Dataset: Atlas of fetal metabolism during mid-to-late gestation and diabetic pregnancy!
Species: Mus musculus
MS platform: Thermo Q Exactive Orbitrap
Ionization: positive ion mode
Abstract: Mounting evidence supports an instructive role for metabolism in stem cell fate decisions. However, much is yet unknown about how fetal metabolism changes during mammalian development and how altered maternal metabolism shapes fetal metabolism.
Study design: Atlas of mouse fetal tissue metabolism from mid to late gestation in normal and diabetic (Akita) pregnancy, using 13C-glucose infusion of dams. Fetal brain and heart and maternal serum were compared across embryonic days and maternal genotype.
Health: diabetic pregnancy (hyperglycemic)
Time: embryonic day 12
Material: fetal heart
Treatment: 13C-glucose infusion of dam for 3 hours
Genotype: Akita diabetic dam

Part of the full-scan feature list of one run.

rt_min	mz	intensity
4.98	150.0103	5.3e4
4.98	150.0810	4.9e4
4.98	132.0800	4.4e4
4.98	227.0632	3.9e4
4.98	176.1390	3.9e4
4.98	375.2011	3.6e4
4.98	227.1131	3.4e4
4.98	249.1460	3.3e4
4.98	74.0969	2.4e4
4.98	304.2471	1.8e4
4.98	172.0600	1.8e4
5.03	118.1039	1.7e5
5.03	118.0782	1.7e5
5.03	118.0533	1.6e5
5.03	409.1854	1.3e5
5.03	473.1765	1.3e5
5.03	176.1277	1.1e5
5.03	150.0376	1.1e5
5.03	144.0804	7.6e4
5.03	150.0766	7.5e4
5.03	154.9897	7.1e4
5.03	118.0655	7.0e4
5.03	456.1023	6.2e4
5.03	162.1120	6.1e4
5.03	141.0291	5.1e4
5.03	248.1067	4.6e4
5.03	106.0500	3.9e4
5.03	150.0838	3.8e4
5.03	372.1499	3.7e4
5.03	170.0596	3.4e4
5.03	150.0459	3.4e4
5.03	248.1883	3.0e4
5.03	290.2677	1.4e4
5.08	201.0864	2.2e5
5.08	132.0653	1.9e5
5.08	154.0719	1.8e5
5.08	118.0510	1.8e5
5.08	114.0550	1.6e5
5.08	146.0597	1.4e5
5.08	212.1047	1.1e5
5.08	245.0154	9.1e4
5.08	327.0068	5.1e4
5.08	230.1490	5.0e4
5.08	159.0913	4.5e4
5.08	212.1368	4.3e4
5.08	420.1961	3.9e4
5.08	251.1956	3.2e4
5.08	339.0577	3.1e4
5.08	328.2042	2.8e4
5.08	206.0663	2.6e4
5.08	151.0960	2.5e4
5.08	206.0943	2.4e4
5.08	538.0940	2.1e4
5.13	157.0604	2.0e5
5.13	118.1021	1.7e5
5.13	212.0822	1.2e5
5.13	194.0478	8.2e4
5.13	838.2014	6.4e4
5.13	134.1000	6.1e4
5.13	261.0837	5.4e4
5.13	134.1113	5.3e4
5.13	212.1160	4.5e4
5.13	244.1171	3.2e4
5.13	543.2326	2.6e4
5.13	410.1225	2.5e4
5.13	191.1103	2.4e4
5.13	170.1168	2.4e4
5.13	207.1235	2.2e4
5.13	653.0887	2.1e4
5.13	185.0746	2.1e4
5.13	260.9894	1.7e4
5.13	100.1123	1.7e4
5.19	139.0498	2.1e5
5.19	160.0600	1.1e5
5.19	261.1436	9.7e4
5.19	656.1467	7.8e4
5.19	184.0712	7.4e4
5.19	119.0702	7.0e4
5.19	563.5490	6.8e4
5.19	147.0760	5.9e4
5.19	134.1216	5.9e4
5.19	201.0205	5.7e4
5.19	431.0631	5.1e4
5.19	501.0548	4.7e4
5.19	248.1692	4.3e4
5.19	101.0599	3.6e4
5.19	483.1176	3.4e4
5.19	631.1078	3.3e4
5.19	82.9891	2.8e4
5.19	380.1900	2.6e4
5.19	467.0412	2.3e4
5.19	527.0510	2.2e4
5.19	390.1316	2.1e4
5.19	186.0756	2.0e4
5.24	645.1042	1.8e5
5.24	239.0074	1.6e5
5.24	445.0595	1.5e5
5.24	213.1226	1.5e5
5.24	623.1235	9.4e4
5.24	412.1386	7.7e4
